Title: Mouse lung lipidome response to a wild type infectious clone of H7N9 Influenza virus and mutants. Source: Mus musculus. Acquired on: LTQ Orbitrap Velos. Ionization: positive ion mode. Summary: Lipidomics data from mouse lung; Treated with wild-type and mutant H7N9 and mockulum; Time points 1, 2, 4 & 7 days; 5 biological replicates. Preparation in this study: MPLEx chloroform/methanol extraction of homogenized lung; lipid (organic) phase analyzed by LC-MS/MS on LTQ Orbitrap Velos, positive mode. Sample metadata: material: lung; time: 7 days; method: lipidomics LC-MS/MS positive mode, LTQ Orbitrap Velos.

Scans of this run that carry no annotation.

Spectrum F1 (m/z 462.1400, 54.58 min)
106.860 : 481
149.024 : 793
167.845 : 382
184.072 : 589
196.144 : 365
288.356 : 404
326.956 : 392
359.027 : 999
364.794 : 406
410.167 : 461
429.095 : 572

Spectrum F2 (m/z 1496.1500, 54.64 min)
734.685 : 668
735.635 : 901
736.609 : 420
748.727 : 92
749.662 : 138
750.646 : 70
760.692 : 639
761.632 : 999
762.604 : 509
774.651 : 92
775.642 : 166
776.623 : 66
918.675 : 59
944.695 : 64
1437.179 : 96

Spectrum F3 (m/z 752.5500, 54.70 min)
183.982 : 72
361.266 : 203
362.365 : 259
363.282 : 214
364.276 : 502
365.273 : 418
366.272 : 348
387.402 : 131
388.414 : 248
389.380 : 192
390.300 : 632
391.314 : 999
392.389 : 714
611.674 : 140
693.657 : 106
734.604 : 683
735.431 : 41

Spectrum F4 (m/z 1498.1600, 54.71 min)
734.572 : 357
735.622 : 753
736.627 : 999
737.644 : 631
738.621 : 229
748.661 : 84
750.678 : 169
751.626 : 123
760.621 : 253
761.643 : 820
762.673 : 974
763.652 : 819
764.630 : 297
775.655 : 130
776.646 : 90
777.632 : 174
919.935 : 83
1439.077 : 162

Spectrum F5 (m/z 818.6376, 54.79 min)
183.992 : 262
633.666 : 74
677.597 : 504
758.601 : 161
759.619 : 183
760.663 : 999
800.534 : 44

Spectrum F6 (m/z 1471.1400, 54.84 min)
734.611 : 358
735.597 : 891
736.628 : 999
737.607 : 375
748.542 : 52
749.607 : 139
750.621 : 133
751.661 : 55
919.646 : 73
1412.151 : 53

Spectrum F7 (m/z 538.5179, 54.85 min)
147.066 : 56
149.045 : 561
151.042 : 124
167.055 : 91
184.073 : 999
225.043 : 51
281.051 : 260
282.052 : 122
283.048 : 312
299.062 : 392
300.063 : 134
301.059 : 390
328.963 : 54
344.977 : 78
345.977 : 53
346.975 : 222
361.026 : 77
417.035 : 77

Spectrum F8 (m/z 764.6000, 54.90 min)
184.073 : 999
185.077 : 370
186.078 : 396
187.081 : 91

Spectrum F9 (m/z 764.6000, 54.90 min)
184.002 : 999
184.969 : 474
186.002 : 500
186.970 : 144
623.567 : 66
705.633 : 46

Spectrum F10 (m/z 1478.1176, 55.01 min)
718.653 : 213
734.631 : 549
744.677 : 999
748.699 : 126
758.753 : 108
760.685 : 154
917.772 : 90
1419.187 : 51

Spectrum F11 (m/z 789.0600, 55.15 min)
184.013 : 999
185.010 : 150
186.001 : 80
212.024 : 61
478.314 : 201
479.376 : 57
504.366 : 317
505.410 : 63
577.563 : 69
603.574 : 605
647.595 : 126
660.933 : 50
729.594 : 320
730.601 : 183
745.583 : 92
770.666 : 211
771.652 : 53

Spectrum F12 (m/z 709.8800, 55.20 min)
184.073 : 999
185.077 : 290
186.078 : 222
290.284 : 52
292.300 : 118
293.303 : 85
